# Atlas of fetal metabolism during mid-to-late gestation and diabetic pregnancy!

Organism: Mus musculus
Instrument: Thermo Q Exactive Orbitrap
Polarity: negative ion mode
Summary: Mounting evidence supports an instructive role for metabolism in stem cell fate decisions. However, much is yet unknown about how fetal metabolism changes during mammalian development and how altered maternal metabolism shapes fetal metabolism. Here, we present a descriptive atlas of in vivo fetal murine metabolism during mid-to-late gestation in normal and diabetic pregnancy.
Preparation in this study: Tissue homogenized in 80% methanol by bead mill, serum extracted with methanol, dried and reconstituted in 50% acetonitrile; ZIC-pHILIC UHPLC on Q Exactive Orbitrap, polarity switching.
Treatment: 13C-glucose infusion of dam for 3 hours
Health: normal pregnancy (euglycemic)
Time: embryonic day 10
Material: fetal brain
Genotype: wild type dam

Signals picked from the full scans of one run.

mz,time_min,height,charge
218.940,6.96,2.2e5,-
234.930,6.96,1.8e5,-
251.945,6.96,1.8e5,-
220.937,6.96,1.7e5,-
74.939,6.96,1.4e5,-
132.945,6.96,1.2e5,-
253.941,6.96,1.2e5,-
98.954,6.96,1.2e5,-
96.981,6.96,1.0e5,-
174.963,6.96,8.3e4,-
236.927,6.96,6.8e4,-
290.088,6.96,6.5e4,-
89.968,6.96,5.5e4,-
96.983,6.96,4.1e4,-
134.942,6.96,3.7e4,-
242.033,7.01,2.7e5,-
118.054,7.01,2.2e5,-
196.064,7.01,1.9e5,-
195.120,7.01,1.7e5,-
195.009,7.01,1.7e5,-
176.055,7.01,1.5e5,-
102.018,7.01,1.3e5,-
98.939,7.01,1.3e5,-
98.991,7.01,1.3e5,-
321.048,7.01,1.2e5,-
326.064,7.01,1.2e5,-
247.060,7.01,1.2e5,-
311.108,7.01,1.1e5,-
139.983,7.01,1.1e5,-
119.047,7.01,1.1e5,-
189.087,7.01,9.9e4,-
114.029,7.01,9.9e4,-
344.075,7.01,9.9e4,-
407.989,7.01,9.4e4,-
100.970,7.01,9.0e4,-
409.986,7.01,8.3e4,-
214.048,7.01,8.0e4,-
376.065,7.01,7.3e4,-
174.946,7.01,7.2e4,-
165.836,7.01,6.8e4,-
